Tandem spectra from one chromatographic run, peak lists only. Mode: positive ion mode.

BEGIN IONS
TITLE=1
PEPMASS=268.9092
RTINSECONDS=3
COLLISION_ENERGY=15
108.0546 63
119.1338 80
137.8714 62
149.9083 63
171.1184 54
210.8714 52
210.8832 98
232.8578 65
242.0117 100
250.8948 62
END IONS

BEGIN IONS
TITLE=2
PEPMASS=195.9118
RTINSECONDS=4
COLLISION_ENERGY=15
120.9535 78
127.0579 59
136.0441 59
140.8964 75
141.9959 66
148.8186 50
156.9617 91
167.8458 52
173.0789 75
192.1710 100
END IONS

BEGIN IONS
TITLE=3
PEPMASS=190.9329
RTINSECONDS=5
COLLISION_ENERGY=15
72.9359 32
74.9538 17
100.8808 47
128.1020 18
132.9024 100
135.0414 29
135.0471 37
142.9638 19
149.9162 16
157.1469 34
END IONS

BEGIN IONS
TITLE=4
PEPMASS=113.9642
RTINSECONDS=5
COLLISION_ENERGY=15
56.0005 100
END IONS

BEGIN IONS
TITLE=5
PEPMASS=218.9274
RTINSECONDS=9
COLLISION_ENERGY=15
116.9075 27
128.0641 54
131.9506 41
132.9057 30
133.9154 100
136.9369 24
150.9162 32
158.9703 36
207.1068 36
217.0907 43
END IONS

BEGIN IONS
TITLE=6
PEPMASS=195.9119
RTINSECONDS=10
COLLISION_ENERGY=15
72.9362 39
107.0513 61
108.0532 33
128.9563 34
129.1015 46
140.9505 48
140.9617 100
153.0681 45
172.9468 31
180.9437 31
END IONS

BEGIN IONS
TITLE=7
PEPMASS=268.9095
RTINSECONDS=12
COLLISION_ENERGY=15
145.8391 47
148.9219 29
149.9082 39
155.8594 37
176.9008 44
210.8830 100
212.8721 52
226.1543 30
228.8944 98
246.9027 37
END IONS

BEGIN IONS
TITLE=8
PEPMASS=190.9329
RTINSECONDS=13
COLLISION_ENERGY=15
72.9375 28
107.0465 100
108.0534 35
134.8918 43
135.0435 29
143.8592 28
148.9344 78
150.9133 43
END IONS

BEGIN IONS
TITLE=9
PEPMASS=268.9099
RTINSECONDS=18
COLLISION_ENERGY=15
70.0856 13
132.9057 18
162.1545 19
164.9223 16
165.1357 20
188.9443 17
189.0885 12
195.0833 17
206.8983 13
210.8833 100
END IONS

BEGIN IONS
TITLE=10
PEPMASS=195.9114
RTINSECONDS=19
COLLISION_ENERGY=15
117.9322 32
133.0966 34
136.9321 54
138.9511 100
153.9123 77
158.9624 45
END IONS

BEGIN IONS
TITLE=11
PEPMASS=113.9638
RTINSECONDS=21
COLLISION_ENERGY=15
50.8851 100
66.0000 35
END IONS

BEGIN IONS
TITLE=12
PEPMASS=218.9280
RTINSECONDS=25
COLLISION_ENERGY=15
118.9200 55
128.0631 100
129.0665 47
133.9109 72
134.9214 57
140.9612 95
149.9055 52
159.9541 45
162.9718 67
196.8510 47
END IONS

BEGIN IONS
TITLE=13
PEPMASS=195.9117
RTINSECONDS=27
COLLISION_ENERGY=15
109.8895 25
109.8941 29
114.9981 44
120.9524 100
121.1617 25
133.9118 36
141.0130 46
156.9626 36
156.9698 26
158.0081 49
END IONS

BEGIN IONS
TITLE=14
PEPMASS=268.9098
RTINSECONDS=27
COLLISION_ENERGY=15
132.9741 24
155.8575 22
164.9273 26
165.0710 46
192.8679 40
208.8851 26
210.8819 100
211.8822 19
228.8868 19
228.9940 33
END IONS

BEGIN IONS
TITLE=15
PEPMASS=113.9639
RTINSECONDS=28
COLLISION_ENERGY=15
72.0294 100
END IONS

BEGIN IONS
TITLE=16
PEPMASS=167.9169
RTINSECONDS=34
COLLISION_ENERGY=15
83.9504 68
97.9354 68
130.9653 68
133.9107 100
END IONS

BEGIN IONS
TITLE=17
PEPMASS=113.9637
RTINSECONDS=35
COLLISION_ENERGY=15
76.0856 100
76.9326 90
89.9042 68
109.8730 100
END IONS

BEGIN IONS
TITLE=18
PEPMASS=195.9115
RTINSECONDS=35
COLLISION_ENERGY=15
50.0371 58
98.8848 67
99.9374 84
109.9595 48
113.9634 64
120.9550 79
121.9750 42
138.9509 48
151.9262 100
END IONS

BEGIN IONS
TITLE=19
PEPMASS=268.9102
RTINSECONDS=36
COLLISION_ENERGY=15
112.9582 21
141.0686 26
156.8903 47
166.9382 26
182.9330 53
192.8716 53
193.8242 29
210.8819 100
224.7436 31
228.8902 26
END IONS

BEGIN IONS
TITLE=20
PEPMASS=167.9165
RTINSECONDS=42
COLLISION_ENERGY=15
112.9577 100
121.3278 61
130.9686 29
END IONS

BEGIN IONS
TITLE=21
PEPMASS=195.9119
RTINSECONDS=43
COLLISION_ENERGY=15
62.0389 93
96.9602 61
96.9989 69
113.9425 72
122.9888 70
132.9042 74
138.9507 100
139.9511 67
167.1897 50
170.9291 98
END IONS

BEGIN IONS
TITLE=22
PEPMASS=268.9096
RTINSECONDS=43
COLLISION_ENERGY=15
150.9161 40
167.9190 27
167.9675 14
172.8631 16
184.8631 15
192.8612 14
193.8677 17
210.8812 100
220.7872 33
246.9019 22
END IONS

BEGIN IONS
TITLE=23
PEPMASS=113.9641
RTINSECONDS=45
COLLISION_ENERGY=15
72.9358 92
112.3245 100
END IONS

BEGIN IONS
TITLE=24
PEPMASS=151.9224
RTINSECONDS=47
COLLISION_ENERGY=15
53.0469 44
111.9704 45
113.9635 66
133.9006 100
END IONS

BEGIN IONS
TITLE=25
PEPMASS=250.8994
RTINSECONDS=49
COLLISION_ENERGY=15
132.9015 78
132.9057 96
133.9131 80
149.9030 73
149.9089 100
151.9223 51
151.9274 38
167.9146 73
168.9186 27
195.9110 57
END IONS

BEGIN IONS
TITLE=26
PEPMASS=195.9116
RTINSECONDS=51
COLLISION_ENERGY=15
72.9391 51
78.0430 100
83.0695 43
118.9205 62
128.0010 45
138.9624 59
141.0685 59
150.9161 75
151.0853 41
180.8232 45
END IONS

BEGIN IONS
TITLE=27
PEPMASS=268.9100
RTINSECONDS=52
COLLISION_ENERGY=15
123.9829 46
151.9057 32
167.9192 62
167.9317 69
183.1522 53
184.1060 50
208.8994 37
210.8760 47
210.8818 100
243.0909 32
END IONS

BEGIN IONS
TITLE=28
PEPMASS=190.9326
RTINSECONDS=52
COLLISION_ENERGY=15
77.0361 10
77.0399 9
107.0498 100
132.9033 16
135.0432 66
135.0483 53
136.0461 9
136.0512 8
147.0544 6
150.9124 6
END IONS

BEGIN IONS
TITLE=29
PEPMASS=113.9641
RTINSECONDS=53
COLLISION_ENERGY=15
54.5085 47
69.5233 100
END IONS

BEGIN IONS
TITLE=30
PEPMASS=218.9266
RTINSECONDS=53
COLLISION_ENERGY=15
118.9202 100
133.9107 59
148.9105 34
149.9082 39
150.9155 87
162.9161 41
167.9136 32
191.0048 35
192.9499 38
207.0271 32
END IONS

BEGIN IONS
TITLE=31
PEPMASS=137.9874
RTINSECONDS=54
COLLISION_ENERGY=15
59.9325 65
74.0614 53
82.0424 59
94.9661 62
98.9618 97
104.9596 73
106.1035 100
111.8964 59
114.9057 70
119.0969 64
END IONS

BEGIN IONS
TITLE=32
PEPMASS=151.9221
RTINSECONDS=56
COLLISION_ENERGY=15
70.9449 18
72.9372 60
112.9416 25
113.9638 100
135.0564 29
END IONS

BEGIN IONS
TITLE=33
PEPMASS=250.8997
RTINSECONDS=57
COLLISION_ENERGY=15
132.9031 76
132.9083 35
133.9057 27
133.9108 84
149.9082 92
150.9151 25
151.9026 26
151.9212 61
167.9161 100
195.9110 34
END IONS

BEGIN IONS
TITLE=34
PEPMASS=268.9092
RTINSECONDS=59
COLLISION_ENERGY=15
66.0764 64
74.8969 65
120.8948 54
130.9368 47
182.9364 80
192.8701 100
198.9377 54
206.8882 59
210.8815 80
227.8775 52
END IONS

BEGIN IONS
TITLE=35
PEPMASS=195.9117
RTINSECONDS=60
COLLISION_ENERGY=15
72.9371 43
76.9785 49
103.0550 83
120.9521 100
136.9330 65
138.9526 76
142.9453 51
164.7959 78
END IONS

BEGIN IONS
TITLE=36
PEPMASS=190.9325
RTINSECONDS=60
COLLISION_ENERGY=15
105.0682 15
116.9688 100
123.9980 14
130.9039 27
130.9110 14
133.0584 35
152.0053 30
156.0460 15
160.0491 18
168.9217 26
END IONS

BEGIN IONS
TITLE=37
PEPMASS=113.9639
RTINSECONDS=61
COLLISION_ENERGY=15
90.1942 81
91.0530 100
END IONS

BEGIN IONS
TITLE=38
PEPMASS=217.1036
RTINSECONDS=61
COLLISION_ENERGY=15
112.9925 27
114.9621 39
132.9087 33
135.9210 20
135.9389 40
139.8630 19
156.9188 23
159.0808 24
192.8789 22
217.0998 100
END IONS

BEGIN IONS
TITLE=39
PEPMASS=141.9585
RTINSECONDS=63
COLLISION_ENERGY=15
56.0423 56
68.9401 38
69.8921 62
87.0807 48
88.8998 100
96.8761 65
100.9588 45
102.9539 38
113.9097 58
128.0604 67
END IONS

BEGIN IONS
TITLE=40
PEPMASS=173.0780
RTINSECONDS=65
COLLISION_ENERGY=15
67.9468 39
110.9733 40
112.9689 33
116.9330 49
117.0544 46
118.9186 39
120.9573 31
130.0629 40
130.9809 65
142.9047 100
END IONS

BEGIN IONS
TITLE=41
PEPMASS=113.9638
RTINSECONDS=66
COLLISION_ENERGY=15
53.3568 58
57.5858 89
58.5194 42
61.4412 100
63.8914 40
71.7746 38
74.3418 47
93.7439 44
98.2794 55
111.0306 36
END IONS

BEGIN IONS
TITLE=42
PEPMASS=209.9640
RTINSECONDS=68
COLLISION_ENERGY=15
98.0222 18
127.0130 23
129.8947 43
132.9049 100
134.8937 20
145.9604 21
148.0887 30
150.9143 58
152.9046 31
176.8975 32
END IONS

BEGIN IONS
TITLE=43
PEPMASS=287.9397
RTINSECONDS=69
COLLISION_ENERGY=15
70.9582 77
130.9776 56
132.9025 100
134.9020 95
150.9132 92
152.9101 95
187.8955 56
210.8768 63
210.9131 47
210.9450 62
END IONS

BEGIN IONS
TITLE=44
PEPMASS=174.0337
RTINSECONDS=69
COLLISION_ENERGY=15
97.9685 60
113.9646 72
128.8928 76
138.9495 60
140.9509 88
144.0765 88
158.0984 100
END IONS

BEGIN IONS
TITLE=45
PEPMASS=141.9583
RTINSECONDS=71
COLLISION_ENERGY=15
100.9559 51
101.9299 40
108.9957 100
END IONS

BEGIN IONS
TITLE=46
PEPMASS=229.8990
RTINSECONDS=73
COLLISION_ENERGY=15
96.9637 8
120.9565 12
130.9071 9
132.9041 100
150.9111 9
150.9151 33
151.9186 9
160.8887 9
170.8675 8
173.9343 11
END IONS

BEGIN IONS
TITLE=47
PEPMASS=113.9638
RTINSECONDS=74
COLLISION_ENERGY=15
60.9625 41
72.9372 31
90.1108 43
96.9587 27
97.9669 45
105.0458 100
END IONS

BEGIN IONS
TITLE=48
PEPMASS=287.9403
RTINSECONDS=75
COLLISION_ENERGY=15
76.9334 30
128.8735 22
130.9798 50
132.9036 22
150.9136 100
152.9181 20
172.9679 29
209.8732 63
210.8824 36
227.8836 31
END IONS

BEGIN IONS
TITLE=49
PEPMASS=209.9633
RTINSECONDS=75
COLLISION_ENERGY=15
107.9585 57
116.9301 39
132.9049 100
150.9162 47
151.8656 30
152.0667 30
152.9018 47
156.1041 33
168.9280 64
169.0146 43
END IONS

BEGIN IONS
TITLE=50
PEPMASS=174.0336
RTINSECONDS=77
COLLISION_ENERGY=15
97.9698 52
98.9577 43
114.9875 35
117.9334 50
120.9545 100
131.0831 50
136.9308 95
136.9754 81
138.9545 98
139.9536 57
END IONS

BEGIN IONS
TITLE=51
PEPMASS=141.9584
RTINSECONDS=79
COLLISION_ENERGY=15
53.0456 78
71.0591 62
84.9584 47
87.0542 86
98.9606 59
98.9656 59
100.9546 59
102.1275 100
136.1441 69
END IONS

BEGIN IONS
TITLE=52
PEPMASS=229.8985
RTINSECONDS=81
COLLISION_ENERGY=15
128.8929 8
130.9101 27
132.9050 100
133.9022 13
150.9151 31
156.8913 16
168.9233 12
173.9364 9
191.9366 10
191.9416 9
END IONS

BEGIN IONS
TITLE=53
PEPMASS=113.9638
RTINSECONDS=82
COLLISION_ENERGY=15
58.9789 57
67.0610 46
77.0701 41
96.0720 100
END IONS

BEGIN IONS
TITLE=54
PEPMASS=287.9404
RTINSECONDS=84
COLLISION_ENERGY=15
132.9017 53
149.9063 48
150.9143 100
168.9252 31
210.8734 31
210.8802 43
218.9785 33
228.8970 34
250.9048 27
269.9150 33
END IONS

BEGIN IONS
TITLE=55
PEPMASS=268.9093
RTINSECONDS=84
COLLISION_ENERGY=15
132.9053 100
150.9065 30
150.9140 77
168.9239 66
191.9409 44
192.8687 66
210.8794 73
210.8846 72
228.8882 29
236.2934 35
END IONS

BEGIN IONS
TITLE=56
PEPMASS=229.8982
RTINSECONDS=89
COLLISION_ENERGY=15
130.9075 22
132.9043 100
133.9031 12
144.8535 11
148.9112 19
150.9154 65
168.9219 13
174.9050 18
191.9424 10
216.8278 16
END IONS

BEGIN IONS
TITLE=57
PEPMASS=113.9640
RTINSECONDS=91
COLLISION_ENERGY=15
55.9278 63
72.9390 38
90.0966 76
106.1219 100
END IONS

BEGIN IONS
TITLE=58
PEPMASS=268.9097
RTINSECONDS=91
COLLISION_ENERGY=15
96.9617 29
132.9028 100
150.9104 42
150.9162 46
167.9132 27
168.9261 86
193.9374 23
210.8726 27
210.8822 48
212.8767 23
END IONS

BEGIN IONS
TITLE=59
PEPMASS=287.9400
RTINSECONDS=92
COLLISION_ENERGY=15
130.9802 29
132.9049 53
150.9154 74
156.0440 34
168.9296 30
192.8671 44
209.8739 100
210.8783 40
232.8321 40
245.8932 28
END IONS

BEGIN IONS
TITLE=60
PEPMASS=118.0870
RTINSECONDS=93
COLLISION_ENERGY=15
107.6240 72
118.0853 100
END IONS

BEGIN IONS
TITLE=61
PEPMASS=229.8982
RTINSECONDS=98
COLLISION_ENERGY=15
114.9002 8
128.9079 11
132.9042 100
140.9228 7
150.9151 91
168.9252 11
172.8680 8
173.9313 14
176.8874 23
191.9368 27
END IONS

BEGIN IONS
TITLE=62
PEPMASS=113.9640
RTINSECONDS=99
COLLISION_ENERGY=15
53.1359 47
63.8787 46
70.5356 46
75.0086 100
80.1866 58
82.3123 54
91.5973 40
94.9371 47
103.5408 38
107.9167 37
END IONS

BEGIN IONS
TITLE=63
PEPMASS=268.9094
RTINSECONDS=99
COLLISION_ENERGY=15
132.9036 100
150.9165 55
152.9135 14
167.9161 27
168.9224 27
184.1127 12
192.8701 53
210.8819 73
211.8775 18
223.8771 15
END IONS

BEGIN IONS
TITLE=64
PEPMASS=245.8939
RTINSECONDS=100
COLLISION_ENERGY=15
113.9781 82
132.9060 100
144.8698 91
166.9606 77
171.9339 77
174.8992 82
178.9073 68
180.0998 73
190.9488 73
207.9660 59
END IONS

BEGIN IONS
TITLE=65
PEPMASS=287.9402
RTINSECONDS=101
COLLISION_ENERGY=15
129.9221 33
150.9160 87
178.9561 35
192.8714 43
209.8682 68
209.8739 100
210.8821 52
211.8701 66
211.8821 35
227.8849 85
END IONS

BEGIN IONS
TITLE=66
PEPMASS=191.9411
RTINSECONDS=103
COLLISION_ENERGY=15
99.1037 33
103.0530 31
107.0489 17
107.9598 41
132.9039 100
133.8990 19
135.0427 98
135.0483 57
136.0495 58
150.9121 69
END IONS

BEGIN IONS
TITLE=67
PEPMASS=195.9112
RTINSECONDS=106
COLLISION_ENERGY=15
84.9584 51
96.9375 19
111.9795 20
114.9850 54
138.9523 100
END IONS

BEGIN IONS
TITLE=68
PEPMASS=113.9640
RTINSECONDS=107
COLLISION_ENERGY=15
51.1994 42
51.5815 20
61.2832 28
65.9548 67
77.1969 33
80.2688 32
82.6012 43
87.1163 100
90.5261 30
93.3804 39
END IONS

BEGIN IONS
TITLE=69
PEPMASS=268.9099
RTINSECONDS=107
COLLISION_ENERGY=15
113.9782 12
124.9636 12
132.9057 100
149.9022 13
150.9127 60
168.9256 34
186.0057 13
210.8796 48
227.8866 15
246.8991 16
END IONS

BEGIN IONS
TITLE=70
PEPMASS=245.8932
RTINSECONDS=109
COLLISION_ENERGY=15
130.9105 24
132.9046 54
148.9469 43
149.9068 100
185.9262 22
190.9054 24
190.9366 34
191.0832 25
234.9448 23
243.8263 24
END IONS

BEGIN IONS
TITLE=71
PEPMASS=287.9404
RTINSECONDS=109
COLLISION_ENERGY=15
113.9751 35
128.8735 19
132.9049 42
150.9140 21
173.9401 18
205.8155 21
209.8728 100
227.8787 18
228.8934 21
267.7861 13
END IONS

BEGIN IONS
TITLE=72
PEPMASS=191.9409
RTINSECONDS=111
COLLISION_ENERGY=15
95.9268 43
107.0512 27
108.0525 34
132.9042 43
134.8964 100
134.9680 29
136.9440 48
170.9135 61
170.9261 39
183.1851 28
END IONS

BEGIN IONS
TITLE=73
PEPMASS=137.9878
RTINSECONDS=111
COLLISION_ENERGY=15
87.1840 100
END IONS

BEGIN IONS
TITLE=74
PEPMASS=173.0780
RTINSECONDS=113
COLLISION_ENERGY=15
83.1093 88
91.0279 54
116.9327 100
144.0814 46
145.0875 49
152.0614 78
156.9622 46
END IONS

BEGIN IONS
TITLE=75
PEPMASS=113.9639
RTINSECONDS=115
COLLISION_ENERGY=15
54.2511 100
63.5014 43
69.3266 40
70.7407 57
72.3062 61
74.7987 41
79.3552 45
86.4303 66
86.8317 78
108.8732 43
END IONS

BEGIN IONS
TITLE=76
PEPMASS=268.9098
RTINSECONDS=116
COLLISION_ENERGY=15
113.9762 44
128.8954 54
132.9049 64
148.9187 100
149.9081 43
150.9160 42
192.8718 62
194.9358 44
210.8850 93
212.8883 43
END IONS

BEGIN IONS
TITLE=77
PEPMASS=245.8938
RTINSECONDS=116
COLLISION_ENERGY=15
117.0693 40
129.9742 36
149.9070 100
150.9137 31
167.9191 18
168.0469 28
168.9248 39
169.8763 47
196.1234 55
238.2225 18
END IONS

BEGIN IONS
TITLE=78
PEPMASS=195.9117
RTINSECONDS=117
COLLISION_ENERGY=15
72.9391 43
94.9669 59
107.9645 46
108.0553 61
124.9142 100
132.9023 34
159.0220 41
177.9223 36
END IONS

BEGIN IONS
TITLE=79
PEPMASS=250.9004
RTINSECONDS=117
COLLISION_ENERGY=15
118.9205 12
132.9042 100
133.9069 19
149.9055 16
150.9158 16
151.9177 11
151.9240 11
168.9216 36
219.0935 13
227.0430 21
END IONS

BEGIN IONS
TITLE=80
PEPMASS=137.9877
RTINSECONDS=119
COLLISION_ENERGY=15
84.9465 100
96.9381 79
98.9632 93
116.9754 64
END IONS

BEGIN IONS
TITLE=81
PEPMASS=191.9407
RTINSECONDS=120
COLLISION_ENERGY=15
107.0489 95
116.9657 91
132.9028 90
132.9083 45
133.9057 72
135.0432 100
135.0943 39
150.9174 98
176.8979 36
179.0740 46
END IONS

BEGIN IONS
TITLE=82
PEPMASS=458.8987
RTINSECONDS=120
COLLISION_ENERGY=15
98.0262 54
136.0767 43
269.8108 57
308.7898 48
341.1949 52
358.7719 59
361.7860 70
375.7206 83
377.7606 100
413.0251 85
END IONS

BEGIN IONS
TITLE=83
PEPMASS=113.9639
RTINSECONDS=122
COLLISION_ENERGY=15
65.9956 78
66.0549 65
82.9500 78
87.1034 100
88.9358 87
98.8643 61
101.0016 83
103.8936 83
END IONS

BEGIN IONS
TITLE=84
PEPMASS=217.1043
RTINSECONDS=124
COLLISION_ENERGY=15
128.0646 39
134.9106 41
143.0701 67
154.8958 46
163.1393 50
171.0319 36
176.8978 54
187.1215 85
190.9354 65
202.0799 100
END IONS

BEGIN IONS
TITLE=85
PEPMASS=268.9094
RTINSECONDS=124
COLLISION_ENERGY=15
132.9059 64
156.8888 41
168.9276 41
172.8586 24
186.9250 25
191.7951 34
195.1183 26
202.9289 35
210.8788 100
253.1145 31
END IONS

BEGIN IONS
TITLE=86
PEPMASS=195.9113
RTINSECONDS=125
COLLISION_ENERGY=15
72.0802 47
116.9685 97
138.1095 57
141.0727 100
152.9202 76
156.8867 53
173.0787 93
END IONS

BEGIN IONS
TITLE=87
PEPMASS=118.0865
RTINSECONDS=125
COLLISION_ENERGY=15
118.0869 100
END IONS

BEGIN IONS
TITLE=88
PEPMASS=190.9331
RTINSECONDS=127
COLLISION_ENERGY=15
108.0564 8
111.9704 9
114.9548 12
122.0540 100
132.9019 6
147.9941 7
148.9196 16
END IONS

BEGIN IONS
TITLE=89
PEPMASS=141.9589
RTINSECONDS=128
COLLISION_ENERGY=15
87.8615 100
93.0703 57
98.9596 50
103.9511 77
END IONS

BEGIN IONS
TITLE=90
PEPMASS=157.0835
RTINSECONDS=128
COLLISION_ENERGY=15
97.9686 63
131.0831 100
END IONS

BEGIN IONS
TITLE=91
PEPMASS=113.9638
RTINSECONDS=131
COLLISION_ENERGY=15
114.2832 100
END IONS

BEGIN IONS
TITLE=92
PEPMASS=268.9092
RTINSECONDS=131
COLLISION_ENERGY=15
56.9660 69
96.9744 72
131.9871 54
132.0460 82
132.9035 66
150.9133 74
153.0222 100
166.9289 56
191.9387 92
251.8676 62
END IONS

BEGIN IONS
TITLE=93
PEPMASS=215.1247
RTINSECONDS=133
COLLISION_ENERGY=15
85.1002 100
116.0612 83
119.0870 66
123.0531 37
134.9394 37
136.9279 37
155.8544 39
158.0965 76
163.8826 46
215.1250 80
END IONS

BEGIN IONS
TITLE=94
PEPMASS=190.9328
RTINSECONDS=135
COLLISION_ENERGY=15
79.0349 69
83.9643 78
107.0489 72
131.9703 100
132.9014 93
132.9057 76
135.0455 82
136.0443 56
142.9612 63
174.9822 69
END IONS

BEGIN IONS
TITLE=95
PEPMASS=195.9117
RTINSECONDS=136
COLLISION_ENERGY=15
76.9348 57
89.9406 100
94.9683 77
100.9329 46
112.9208 54
113.9609 66
115.9674 43
138.9497 86
END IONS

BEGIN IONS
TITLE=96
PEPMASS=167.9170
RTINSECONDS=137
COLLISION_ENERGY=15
72.9375 73
84.9589 57
93.0562 100
112.9574 51
162.0445 41
END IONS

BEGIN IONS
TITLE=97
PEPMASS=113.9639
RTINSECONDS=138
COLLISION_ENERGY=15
53.8634 95
56.1636 83
58.4081 66
59.5257 72
62.1670 70
67.9153 61
68.5767 70
74.2214 69
92.6291 97
97.2616 100
END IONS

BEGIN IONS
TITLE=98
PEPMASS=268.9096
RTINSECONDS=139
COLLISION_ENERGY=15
103.9622 73
148.9224 61
155.8601 75
185.8837 49
191.8848 47
204.8372 100
212.9374 53
228.8876 75
232.1110 47
238.9481 90
END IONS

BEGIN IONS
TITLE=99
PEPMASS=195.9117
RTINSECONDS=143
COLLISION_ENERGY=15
51.9515 55
55.9355 100
86.9282 34
105.1161 53
115.9622 29
128.1173 31
136.0333 31
148.8745 42
148.8850 37
149.9449 35
END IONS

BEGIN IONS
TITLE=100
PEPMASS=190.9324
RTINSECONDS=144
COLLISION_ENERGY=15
91.0176 51
104.9542 98
106.9534 41
107.0489 65
110.9763 59
115.9579 100
132.9059 59
134.8933 47
135.0435 49
138.0930 37
END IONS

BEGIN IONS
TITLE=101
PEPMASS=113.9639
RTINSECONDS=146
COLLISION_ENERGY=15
68.0025 76
77.9856 100
91.0266 57
99.8543 78
103.9712 38
108.0791 38
END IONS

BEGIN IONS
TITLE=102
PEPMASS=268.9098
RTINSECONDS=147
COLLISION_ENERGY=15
103.9741 77
126.0252 69
132.9053 61
148.9219 41
155.8605 100
182.9317 44
198.9294 44
210.8793 48
210.8850 53
258.9668 31
END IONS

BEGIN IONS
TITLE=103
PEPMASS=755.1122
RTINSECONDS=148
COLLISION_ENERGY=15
170.0612 86
244.1104 84
279.1302 100
284.0850 93
467.2065 81
509.1763 81
580.7753 98
590.6352 86
621.0204 81
710.6758 91
END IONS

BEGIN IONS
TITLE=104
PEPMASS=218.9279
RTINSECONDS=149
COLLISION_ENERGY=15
115.0544 38
120.9510 53
130.9063 40
133.9102 36
136.0200 38
140.9621 32
143.9197 74
145.8610 32
204.0807 100
217.0882 42
END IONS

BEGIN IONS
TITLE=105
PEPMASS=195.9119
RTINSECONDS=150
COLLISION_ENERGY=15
67.9933 100
88.9321 63
101.0251 75
120.9525 51
132.1750 63
147.1758 75
149.1787 67
159.9424 69
164.1950 53
169.8904 51
END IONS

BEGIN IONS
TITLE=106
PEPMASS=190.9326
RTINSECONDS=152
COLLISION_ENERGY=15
105.9632 23
107.0501 100
109.0760 25
146.8922 23
END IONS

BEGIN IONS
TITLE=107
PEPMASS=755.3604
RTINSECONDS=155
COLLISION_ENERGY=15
159.0922 58
184.8185 69
230.7596 57
254.9831 60
358.6522 69
502.7162 100
573.0300 58
669.5359 61
695.5944 83
742.0514 71
END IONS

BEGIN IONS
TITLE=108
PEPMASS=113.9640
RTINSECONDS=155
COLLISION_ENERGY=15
87.8820 61
105.9472 100
111.0358 66
END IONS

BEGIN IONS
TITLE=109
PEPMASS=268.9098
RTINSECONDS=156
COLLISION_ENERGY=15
148.9247 51
149.9057 49
182.8686 62
182.9189 64
192.9126 47
210.8790 68
210.9648 41
212.8757 60
230.8782 100
262.3232 51
END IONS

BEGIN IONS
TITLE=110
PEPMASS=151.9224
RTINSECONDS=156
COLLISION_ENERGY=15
89.0363 25
112.9703 38
113.9637 100
114.9651 36
135.0274 23
END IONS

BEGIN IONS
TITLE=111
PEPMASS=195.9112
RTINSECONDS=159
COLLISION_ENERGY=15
69.9654 36
72.9372 64
82.9818 36
117.9629 100
120.9558 41
130.8955 55
150.9385 93
160.2006 64
178.8911 91
186.0149 89
END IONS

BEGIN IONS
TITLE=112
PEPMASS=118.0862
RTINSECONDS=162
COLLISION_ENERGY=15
76.6837 100
END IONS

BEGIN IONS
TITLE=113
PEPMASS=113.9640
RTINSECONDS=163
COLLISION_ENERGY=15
50.9385 76
56.0325 100
61.0783 60
88.8751 84
END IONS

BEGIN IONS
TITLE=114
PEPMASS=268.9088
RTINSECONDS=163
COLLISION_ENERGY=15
79.0537 53
149.9297 40
166.9295 41
166.9353 100
167.1223 84
187.8764 51
189.9156 53
194.8769 72
195.9305 51
219.9725 36
END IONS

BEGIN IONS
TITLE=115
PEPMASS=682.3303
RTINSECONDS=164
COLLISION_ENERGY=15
84.0467 81
139.0612 65
157.0805 70
187.1455 74
196.0205 100
251.0785 65
318.8190 53
328.9338 72
345.9706 84
440.1078 77
END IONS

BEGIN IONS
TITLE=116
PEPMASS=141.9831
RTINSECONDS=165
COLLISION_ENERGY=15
54.3612 58
57.9346 57
84.0800 100
116.3325 58
END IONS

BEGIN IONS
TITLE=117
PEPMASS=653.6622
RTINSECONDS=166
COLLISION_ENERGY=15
84.0805 96
201.2315 79
216.2638 100
323.9188 100
354.9044 71
364.6799 75
470.1696 100
563.5917 79
588.1845 71
644.3173 84
END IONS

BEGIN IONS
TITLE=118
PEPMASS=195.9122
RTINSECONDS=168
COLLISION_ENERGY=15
72.9377 34
73.9374 53
110.0700 47
113.9653 34
115.0568 100
115.9628 45
116.9111 45
120.9530 32
156.9645 45
179.2080 45
END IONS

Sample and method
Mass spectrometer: Waters SYNAPT G2-S
